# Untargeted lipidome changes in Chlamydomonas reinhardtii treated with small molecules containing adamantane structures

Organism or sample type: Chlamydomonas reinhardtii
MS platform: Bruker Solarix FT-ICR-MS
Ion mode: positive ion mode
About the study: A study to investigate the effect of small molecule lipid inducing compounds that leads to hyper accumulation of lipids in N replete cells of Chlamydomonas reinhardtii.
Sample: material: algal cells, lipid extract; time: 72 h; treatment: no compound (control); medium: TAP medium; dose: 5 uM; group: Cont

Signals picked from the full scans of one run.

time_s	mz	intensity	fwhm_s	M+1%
1362	726.486	1.8e7	6	-
1364	752.531	3.3e7	14	-
1364	752.506	3.0e7	13	47
1364	752.419	1.6e7	13	50
1364	1814.949	1.6e7	28	93
1366	753.535	1.7e7	15	27
1367	1658.964	2.6e7	24	77
1368	908.465	7.1e7	33	-
1368	939.520	1.5e7	24	76
1368	1813.945	1.0e7	28	-
1368	384.250	1.8e7	14	42
1369	768.545	6.4e7	19	50
1369	768.504	6.3e7	13	47
1369	768.430	3.7e7	15	47
1369	1519.016	2.4e7	11	93
1370	908.501	7.5e7	35	-
1371	939.427	9.4e6	27	77
1374	907.498	1.0e8	23	-
1374	907.339	5.1e7	32	74
1374	1651.929	1.7e7	14	115
1374	762.513	9.7e6	14	43
1374	453.718	2.4e7	33	69
1375	1813.824	9.1e6	3	149
1375	939.481	8.6e6	6	-
1376	909.465	3.1e7	9	-
1380	1718.975	1.2e7	10	116
1384	812.408	3.0e7	13	45
1384	406.243	1.3e7	13	38
1384	812.536	6.1e7	13	49
1384	1727.064	1.2e7	11	100
1385	932.602	1.3e8	13	55
1386	932.509	9.4e7	12	51
1386	932.438	5.9e7	15	55
1386	812.457	2.4e7	14	47
1386	466.288	1.8e7	12	44
1386	466.270	3.1e7	13	49
1386	466.304	1.3e7	12	39
1389	728.530	3.9e7	20	48
1389	903.540	1.3e7	19	-
1390	838.548	1.7e7	10	48
1390	794.560	1.3e7	11	52
1390	838.501	1.1e7	10	48
1392	903.505	1.1e7	19	-
1392	794.532	9.1e6	10	60
1392	776.586	9.3e6	15	57
1394	729.480	9.7e6	7	31
1394	728.427	1.7e7	16	49
1395	728.500	3.5e7	11	46
1400	729.481	9.6e6	7	26
1404	754.436	8.1e7	20	-
1404	958.618	9.9e6	13	55
1405	377.252	6.4e7	15	-
1405	756.530	2.7e7	17	22
1405	251.509	9.6e6	15	-
1406	754.520	2.8e8	5	-
1406	770.541	4.6e7	5	-
1406	377.271	3.5e7	5	-
1406	251.520	1.7e7	8	26
1406	251.526	1.4e7	8	-
1406	812.524	1.3e7	11	51
1406	377.278	1.6e7	5	31
1407	755.438	4.7e7	18	25
1407	812.576	2.0e7	12	48
1407	377.287	1.6e7	7	-
1408	377.753	3.3e7	13	26
1408	754.487	2.7e8	9	41
1408	754.548	1.5e8	20	56
1408	770.524	5.0e7	6	-
1408	754.396	4.3e7	9	45
1408	771.540	3.7e7	9	28
1408	770.445	2.4e7	12	47
1408	385.257	1.6e7	11	44
1409	377.265	4.7e7	9	41
1409	770.497	4.4e7	10	50
1409	770.565	3.8e7	13	47
1409	854.476	2.0e7	11	48
1409	1523.043	1.7e7	8	90
1409	1607.043	1.5e7	9	94
1409	854.412	9.3e6	11	49
1409	770.395	9.1e6	9	52
1410	854.545	2.4e7	12	52
1410	377.774	1.0e7	17	-
1411	885.443	1.2e7	37	58
1411	1601.007	1.1e7	8	91
1412	871.403	8.7e6	8	59
1413	754.524	2.6e8	7	36
1413	871.552	2.6e7	10	59
1413	1646.013	2.0e7	9	-
1413	871.471	1.9e7	8	63
1413	377.297	1.0e7	11	-
1414	764.507	1.1e7	7	-
1414	764.531	1.0e7	9	47
1415	1639.974	3.1e7	8	115
1415	1646.487	1.8e7	15	115
1416	1647.016	1.5e8	11	120
1416	1647.758	3.2e7	4	74
1418	934.386	1.0e7	13	59
1419	467.277	2.3e7	13	56
1419	1810.932	1.4e7	10	76
1420	934.622	9.6e7	11	54
